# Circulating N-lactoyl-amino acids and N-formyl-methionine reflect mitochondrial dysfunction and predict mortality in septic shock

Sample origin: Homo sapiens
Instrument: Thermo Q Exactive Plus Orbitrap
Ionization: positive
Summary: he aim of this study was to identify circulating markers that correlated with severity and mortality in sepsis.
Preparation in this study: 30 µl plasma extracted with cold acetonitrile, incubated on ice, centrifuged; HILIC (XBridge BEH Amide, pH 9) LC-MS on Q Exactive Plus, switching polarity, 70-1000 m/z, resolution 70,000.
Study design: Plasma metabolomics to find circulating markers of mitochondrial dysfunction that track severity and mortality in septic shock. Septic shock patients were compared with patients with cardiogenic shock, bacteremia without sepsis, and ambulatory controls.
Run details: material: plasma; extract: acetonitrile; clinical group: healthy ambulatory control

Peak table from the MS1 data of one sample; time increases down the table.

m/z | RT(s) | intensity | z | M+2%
150.000 | 294 | 1.5e5 | - | -
156.077 | 294 | 1.4e5 | - | -
839.021 | 294 | 1.1e5 | - | -
692.026 | 294 | 1.0e5 | - | -
127.020 | 294 | 1.0e5 | - | -
301.118 | 294 | 9.3e4 | - | -
188.128 | 294 | 8.9e4 | - | -
797.055 | 294 | 8.7e4 | - | -
224.095 | 294 | 7.6e4 | - | -
245.124 | 294 | 6.9e4 | - | -
140.071 | 294 | 6.1e4 | - | -
547.025 | 294 | 5.2e4 | - | -
145.061 | 294 | 4.9e4 | - | -
133.097 | 294 | 4.6e4 | - | -
146.092 | 294 | 4.4e4 | - | -
504.504 | 294 | 4.2e4 | - | -
143.082 | 294 | 3.8e4 | - | -
262.165 | 295 | 7.7e5 | - | -
131.082 | 295 | 5.4e5 | - | -
251.037 | 295 | 5.1e5 | - | -
300.175 | 295 | 4.6e5 | - | -
381.105 | 295 | 3.7e5 | - | -
167.049 | 295 | 2.3e5 | - | -
163.978 | 295 | 2.0e5 | - | -
114.055 | 295 | 1.8e5 | - | -
567.012 | 295 | 1.7e5 | - | -
99.067 | 295 | 1.7e5 | - | -
143.049 | 295 | 1.5e5 | - | -
149.007 | 295 | 6.2e4 | - | -
316.137 | 296 | 9.5e5 | 1 | -
322.157 | 296 | 7.8e5 | - | -
171.076 | 296 | 7.2e5 | - | -
184.091 | 296 | 6.5e5 | - | -
294.154 | 296 | 5.4e5 | - | -
441.997 | 296 | 3.0e5 | - | -
295.000 | 296 | 2.8e5 | - | -
174.112 | 296 | 2.2e5 | - | -
397.079 | 296 | 2.1e5 | - | -
463.979 | 296 | 2.1e5 | - | -
279.084 | 296 | 1.8e5 | - | -
610.975 | 296 | 1.5e5 | - | -
475.063 | 296 | 1.3e5 | - | -
360.112 | 296 | 1.2e5 | - | -
338.131 | 296 | 1.2e5 | - | -
159.113 | 296 | 1.1e5 | - | -
332.956 | 296 | 9.1e4 | - | -
199.001 | 297 | 9.6e5 | - | -
167.031 | 297 | 4.8e5 | - | -
316.982 | 297 | 4.3e5 | - | -
208.139 | 297 | 3.3e5 | - | -
185.960 | 297 | 3.2e5 | - | -
188.176 | 297 | 3.0e5 | - | -
244.111 | 297 | 2.3e5 | - | -
157.975 | 297 | 1.9e5 | - | -
350.049 | 297 | 1.7e5 | - | -
206.136 | 299 | 5.6e5 | - | -
102.091 | 299 | 3.9e5 | - | -
104.992 | 299 | 3.7e5 | - | -
100.112 | 299 | 3.2e5 | - | -
200.997 | 299 | 3.1e5 | - | -
117.066 | 299 | 1.8e5 | - | -
242.079 | 299 | 1.8e5 | - | -
103.131 | 299 | 7.3e4 | - | -
90.055 | 299 | 4.9e4 | - | -
246.095 | 300 | 6.1e5 | - | -
252.115 | 300 | 4.5e5 | - | -
146.081 | 300 | 3.4e5 | - | -
184.058 | 300 | 2.3e5 | - | -
249.037 | 300 | 9.3e4 | - | -
176.009 | 300 | 8.4e4 | - | -
81.053 | 300 | 4.2e4 | - | -
197.090 | 301 | 7.5e5 | - | -
167.031 | 301 | 5.3e5 | - | -
251.136 | 301 | 2.9e5 | - | -
359.135 | 301 | 2.0e5 | - | -
95.060 | 301 | 1.5e5 | - | -
289.071 | 301 | 1.1e5 | - | -
288.086 | 301 | 1.0e5 | - | -
425.124 | 301 | 6.4e4 | - | -
457.161 | 301 | 5.8e4 | - | -
87.046 | 301 | 4.9e4 | - | -
84.081 | 302 | 6.6e5 | - | -
208.094 | 302 | 4.6e5 | - | -
231.134 | 302 | 4.6e5 | - | -
160.037 | 302 | 4.3e5 | - | -
167.074 | 302 | 3.9e5 | - | -
203.041 | 302 | 3.8e5 | - | -
217.056 | 302 | 3.4e5 | - | -
359.124 | 302 | 3.2e5 | - | -
408.074 | 302 | 3.2e5 | - | -
430.161 | 302 | 3.1e5 | - | -
157.097 | 302 | 2.8e5 | - | -
414.094 | 302 | 2.8e5 | - | -
419.103 | 302 | 1.8e5 | - | -
98.060 | 302 | 1.6e5 | - | -
309.035 | 302 | 1.6e5 | - | -
134.092 | 302 | 1.5e5 | - | -
386.124 | 302 | 1.0e5 | - | -
403.142 | 303 | 5.3e5 | - | -
158.092 | 303 | 2.8e5 | - | -
115.393 | 303 | 2.2e5 | - | -
116.755 | 303 | 2.2e5 | - | -
388.133 | 303 | 1.6e5 | - | -
219.048 | 303 | 1.6e5 | - | -
541.082 | 303 | 1.6e5 | - | -
501.198 | 303 | 1.3e5 | - | -
212.103 | 303 | 9.5e4 | - | -
71.062 | 303 | 9.2e4 | - | -
230.133 | 303 | 9.2e4 | - | -
279.084 | 303 | 5.6e4 | - | -
178.036 | 303 | 5.0e4 | - | -
249.096 | 304 | 3.7e5 | - | -
102.055 | 304 | 3.7e5 | - | -
396.126 | 304 | 3.0e5 | - | -
178.053 | 304 | 1.8e5 | - | -
394.153 | 304 | 1.6e5 | - | -
99.092 | 304 | 1.3e5 | - | -
174.124 | 304 | 1.3e5 | - | -
584.342 | 304 | 8.6e4 | - | -
74.024 | 304 | 7.5e4 | - | -
252.103 | 304 | 7.0e4 | - | -
158.067 | 306 | 9.9e5 | - | -
165.055 | 306 | 9.1e5 | - | -
136.076 | 306 | 8.3e5 | 1 | -
182.048 | 306 | 6.2e5 | - | -
118.123 | 306 | 4.7e5 | - | -
221.063 | 306 | 4.0e5 | - | -
123.044 | 306 | 3.4e5 | - | -
174.957 | 306 | 3.1e5 | - | -
227.083 | 306 | 2.9e5 | - | -
589.298 | 306 | 1.9e5 | - | -
390.105 | 306 | 1.7e5 | - | -
305.082 | 306 | 1.7e5 | - | -
218.092 | 306 | 1.7e5 | - | -
207.066 | 306 | 1.7e5 | - | -
212.041 | 306 | 1.4e5 | - | -
392.105 | 306 | 1.3e5 | - | -
136.043 | 306 | 1.3e5 | - | -
230.114 | 306 | 1.2e5 | - | -
245.150 | 306 | 1.2e5 | - | -
98.035 | 306 | 1.1e5 | - | -
227.045 | 306 | 1.0e5 | - | -
95.049 | 306 | 9.8e4 | - | -
224.113 | 306 | 9.7e4 | - | -
184.047 | 306 | 9.2e4 | - | -
303.070 | 306 | 8.5e4 | - | -
308.092 | 306 | 6.6e4 | - | -
192.087 | 306 | 5.1e4 | - | -
119.016 | 307 | 6.0e5 | - | -
89.042 | 307 | 5.9e5 | - | -
203.061 | 307 | 5.2e5 | - | -
209.081 | 307 | 4.9e5 | - | -
80.948 | 307 | 4.3e5 | - | -
169.058 | 307 | 3.0e5 | - | -
174.087 | 307 | 2.7e5 | - | -
243.095 | 307 | 2.6e5 | - | -
86.060 | 307 | 2.4e5 | - | -
197.054 | 307 | 2.2e5 | - | -
241.129 | 307 | 1.7e5 | - | -
302.072 | 307 | 1.6e5 | - | -
147.044 | 307 | 1.6e5 | - | -
119.049 | 307 | 1.6e5 | - | -
247.060 | 307 | 1.5e5 | - | -
648.335 | 307 | 1.3e5 | - | -
96.044 | 307 | 1.2e5 | - | -
201.087 | 307 | 1.1e5 | - | -
217.118 | 307 | 9.8e4 | - | -
187.079 | 307 | 7.6e4 | - | -
215.051 | 307 | 7.4e4 | - | -
178.949 | 307 | 7.0e4 | - | -
572.235 | 307 | 6.0e4 | - | -
198.088 | 308 | 9.1e5 | - | -
204.087 | 308 | 4.9e5 | - | -
150.077 | 308 | 2.2e5 | - | -
272.076 | 308 | 2.0e5 | - | -
186.076 | 308 | 2.0e5 | - | -
221.113 | 308 | 1.7e5 | - | -
203.151 | 308 | 1.2e5 | - | -
209.175 | 308 | 9.6e4 | - | -
136.076 | 309 | 7.8e5 | 1 | -
164.074 | 309 | 4.9e5 | - | -
177.033 | 309 | 2.4e5 | - | -
184.072 | 309 | 1.5e5 | - | -
160.025 | 309 | 1.5e5 | - | -
163.036 | 309 | 1.3e5 | - | -
115.050 | 309 | 1.2e5 | - | -
126.055 | 309 | 1.2e5 | - | -
203.102 | 309 | 1.1e5 | - | -
160.060 | 309 | 1.1e5 | - | -
203.037 | 309 | 1.0e5 | - | -
103.050 | 309 | 9.9e4 | - | -
178.071 | 309 | 9.0e4 | - | -
209.057 | 309 | 8.0e4 | - | -
196.082 | 309 | 7.7e4 | - | -
408.179 | 309 | 7.0e4 | - | -
410.177 | 309 | 6.5e4 | - | -
209.108 | 309 | 5.8e4 | - | -
98.071 | 309 | 5.6e4 | - | -
261.011 | 309 | 5.1e4 | - | -
145.050 | 310 | 9.8e5 | 1 | 49
151.070 | 310 | 9.0e5 | - | -
162.076 | 310 | 7.5e5 | - | -
429.173 | 310 | 6.0e5 | 1 | -
102.045 | 310 | 5.6e5 | - | -
317.056 | 310 | 5.5e5 | 1 | -
168.096 | 310 | 5.4e5 | - | -
150.058 | 310 | 5.4e5 | - | -
127.039 | 310 | 5.1e5 | - | -
203.114 | 310 | 5.1e5 | - | -
97.028 | 310 | 5.1e5 | - | -
163.060 | 310 | 4.6e5 | - | -
133.059 | 310 | 4.3e5 | - | -
130.050 | 310 | 3.3e5 | - | -
169.080 | 310 | 3.2e5 | - | -
144.066 | 310 | 2.9e5 | - | -
205.097 | 310 | 2.5e5 | - | -
120.081 | 310 | 2.4e5 | - | -
109.029 | 310 | 2.1e5 | - | -
185.103 | 310 | 2.0e5 | - | -
424.218 | 310 | 1.8e5 | - | -
139.988 | 310 | 1.7e5 | - | -
392.166 | 310 | 1.7e5 | - | -
115.049 | 310 | 1.6e5 | - | -
133.032 | 310 | 1.6e5 | - | -
150.086 | 310 | 1.5e5 | - | -
246.145 | 310 | 1.4e5 | - | -
111.055 | 310 | 1.4e5 | - | -
371.125 | 310 | 1.2e5 | - | -
402.146 | 310 | 1.2e5 | - | -
146.980 | 310 | 1.2e5 | - | -
398.125 | 310 | 1.1e5 | - | -
365.105 | 310 | 1.1e5 | - | -
215.984 | 310 | 1.1e5 | - | -
175.071 | 310 | 9.4e4 | - | -
99.044 | 310 | 8.7e4 | - | -
123.055 | 310 | 7.7e4 | - | -
217.979 | 310 | 7.6e4 | - | -
86.050 | 310 | 7.5e4 | - | -
180.538 | 310 | 6.9e4 | - | -
203.087 | 310 | 6.9e4 | - | -
119.085 | 310 | 6.4e4 | - | -
265.116 | 310 | 6.3e4 | - | -
81.034 | 310 | 5.9e4 | - | -
111.522 | 310 | 5.9e4 | - | -
225.207 | 310 | 5.0e4 | - | -
758.567 | 310 | 5.0e4 | - | -
228.232 | 310 | 4.6e4 | - | -
115.964 | 310 | 4.2e4 | - | -
147.077 | 311 | 4.6e5 | - | -
111.020 | 311 | 3.6e5 | - | -
659.375 | 311 | 3.6e5 | - | -
144.982 | 311 | 2.6e5 | - | -
239.106 | 311 | 2.6e5 | - | -
203.066 | 311 | 2.6e5 | - | -
339.038 | 311 | 1.8e5 | - | -
112.018 | 311 | 1.5e5 | - | -
188.092 | 311 | 1.3e5 | - | -
337.142 | 311 | 1.3e5 | - | -
646.319 | 311 | 1.2e5 | - | -
662.315 | 311 | 1.2e5 | - | -
162.022 | 311 | 1.2e5 | - | -
224.095 | 311 | 1.2e5 | - | -
176.953 | 311 | 1.1e5 | - | -
386.146 | 311 | 1.0e5 | - | -
141.983 | 311 | 8.4e4 | - | -
301.118 | 311 | 8.3e4 | - | -
519.101 | 311 | 8.1e4 | - | -
525.121 | 311 | 7.9e4 | - | -
133.930 | 311 | 6.4e4 | - | -
205.086 | 311 | 5.6e4 | - | -
73.047 | 311 | 4.3e4 | - | -
120.066 | 312 | 8.5e5 | - | -
132.066 | 312 | 7.2e5 | - | -
80.050 | 312 | 5.6e5 | - | -
519.220 | 312 | 5.1e5 | - | -
269.136 | 312 | 4.8e5 | - | -
664.330 | 312 | 2.7e5 | - | -
74.060 | 312 | 2.7e5 | - | -
104.074 | 312 | 2.3e5 | - | -
104.074 | 312 | 2.0e5 | - | -
162.112 | 312 | 1.7e5 | - | -
421.152 | 312 | 1.4e5 | - | -
88.039 | 312 | 1.3e5 | - | -
415.132 | 312 | 1.2e5 | - | -
218.139 | 312 | 8.5e4 | - | -
203.021 | 312 | 7.4e4 | - | -
409.112 | 312 | 6.5e4 | - | -
100.039 | 312 | 6.0e4 | - | -
82.065 | 312 | 5.9e4 | - | -
76.039 | 312 | 5.6e4 | - | -
255.101 | 312 | 3.9e4 | - | -
201.031 | 314 | 8.0e5 | - | -
391.102 | 314 | 7.0e5 | - | -
277.090 | 314 | 4.6e5 | - | -
259.005 | 314 | 2.7e5 | - | -
261.088 | 314 | 2.6e5 | - | -
285.116 | 314 | 2.3e5 | - | -
179.049 | 314 | 2.1e5 | - | -
85.040 | 314 | 2.0e5 | - | -
82.945 | 314 | 2.0e5 | - | -
283.140 | 314 | 2.0e5 | - | -
547.103 | 314 | 9.8e4 | - | -
128.107 | 314 | 9.8e4 | - | -
330.098 | 314 | 8.2e4 | - | -
261.077 | 314 | 7.6e4 | - | -
195.121 | 314 | 7.3e4 | - | -
112.051 | 314 | 7.3e4 | - | -
254.100 | 314 | 6.9e4 | - | -
159.970 | 314 | 6.0e4 | - | -
152.071 | 314 | 5.1e4 | - | -
127.087 | 314 | 5.0e4 | - | -
155.070 | 314 | 3.9e4 | - | -
344.134 | 315 | 8.4e5 | 1 | -
366.116 | 315 | 7.4e5 | - | -
291.106 | 315 | 6.9e5 | - | -
372.136 | 315 | 6.3e5 | - | -
350.154 | 315 | 6.1e5 | 1 | -
307.026 | 315 | 3.5e5 | - | -
313.046 | 315 | 2.8e5 | - | -
202.069 | 315 | 2.6e5 | - | -
208.088 | 315 | 2.5e5 | - | -
190.107 | 315 | 2.3e5 | - | -
195.074 | 315 | 2.3e5 | - | -
146.092 | 315 | 1.9e5 | - | -
248.976 | 315 | 1.9e5 | - | -
127.032 | 315 | 1.8e5 | - | -
343.064 | 315 | 1.5e5 | - | -
142.086 | 315 | 1.4e5 | - | -
231.094 | 315 | 1.2e5 | - | -
147.113 | 315 | 1.1e5 | - | -
288.087 | 315 | 1.1e5 | - | -
210.073 | 315 | 1.1e5 | - | -
227.139 | 315 | 8.5e4 | - | -
208.118 | 315 | 6.9e4 | - | -
315.087 | 315 | 6.2e4 | - | -
360.128 | 315 | 5.8e4 | - | -
189.123 | 315 | 5.6e4 | - | -
172.097 | 315 | 5.5e4 | - | -
115.095 | 315 | 5.3e4 | - | -
122.071 | 315 | 4.6e4 | - | -
139.050 | 315 | 4.1e4 | - | -
200.005 | 315 | 3.3e4 | - | -
127.050 | 316 | 9.0e5 | - | -
229.088 | 316 | 7.3e5 | - | -
132.077 | 316 | 7.1e5 | - | -
205.119 | 316 | 2.5e5 | - | -
164.092 | 316 | 1.8e5 | - | -
81.045 | 316 | 1.7e5 | - | -
191.103 | 316 | 1.5e5 | - | -
318.095 | 316 | 1.4e5 | - | -
413.142 | 316 | 1.4e5 | - | -
307.138 | 316 | 1.3e5 | - | -
202.101 | 316 | 1.3e5 | - | -
202.082 | 316 | 7.2e4 | - | -
262.116 | 316 | 7.0e4 | - | -
110.060 | 316 | 6.3e4 | - | -
206.029 | 316 | 5.6e4 | - | -
136.062 | 316 | 5.1e4 | - | -
138.066 | 316 | 3.7e4 | - | -
245.083 | 317 | 8.0e5 | - | -
191.018 | 317 | 7.0e5 | - | -
334.139 | 317 | 3.5e5 | - | -
156.077 | 317 | 3.5e5 | - | -
285.156 | 317 | 3.3e5 | - | -
215.139 | 317 | 2.6e5 | - | -
110.071 | 317 | 2.5e5 | - | -
359.046 | 317 | 2.2e5 | - | -
176.092 | 317 | 1.9e5 | - | -
257.150 | 317 | 1.7e5 | - | -
182.092 | 317 | 1.4e5 | - | -
245.161 | 317 | 1.2e5 | - | -
200.014 | 317 | 1.1e5 | - | -
175.119 | 317 | 1.0e5 | - | -
324.115 | 317 | 8.7e4 | - | -
265.105 | 317 | 8.2e4 | - | -
72.044 | 317 | 7.7e4 | - | -
213.123 | 317 | 7.0e4 | - | -
374.057 | 317 | 6.5e4 | - | -
87.046 | 317 | 6.2e4 | - | -
249.085 | 317 | 5.3e4 | - | -
119.086 | 317 | 4.7e4 | - | -
101.035 | 317 | 4.5e4 | - | -
159.113 | 317 | 4.2e4 | - | -
485.084 | 317 | 3.3e4 | - | -
295.129 | 318 | 1.0e6 | - | -
417.198 | 318 | 5.4e5 | - | -
88.076 | 318 | 4.4e5 | - | -
267.120 | 318 | 3.9e5 | - | -
267.109 | 318 | 2.0e5 | - | -
228.098 | 318 | 1.7e5 | - | -
170.092 | 318 | 1.1e5 | - | -
349.073 | 318 | 1.0e5 | - | -
346.222 | 318 | 1.0e5 | - | -
194.102 | 318 | 9.3e4 | - | -
212.092 | 318 | 7.7e4 | - | -
230.140 | 318 | 4.0e4 | - | -
82.053 | 318 | 3.2e4 | - | -
131.118 | 320 | 8.9e5 | 1 | -
213.000 | 320 | 7.3e5 | - | -
381.028 | 320 | 3.6e5 | - | -
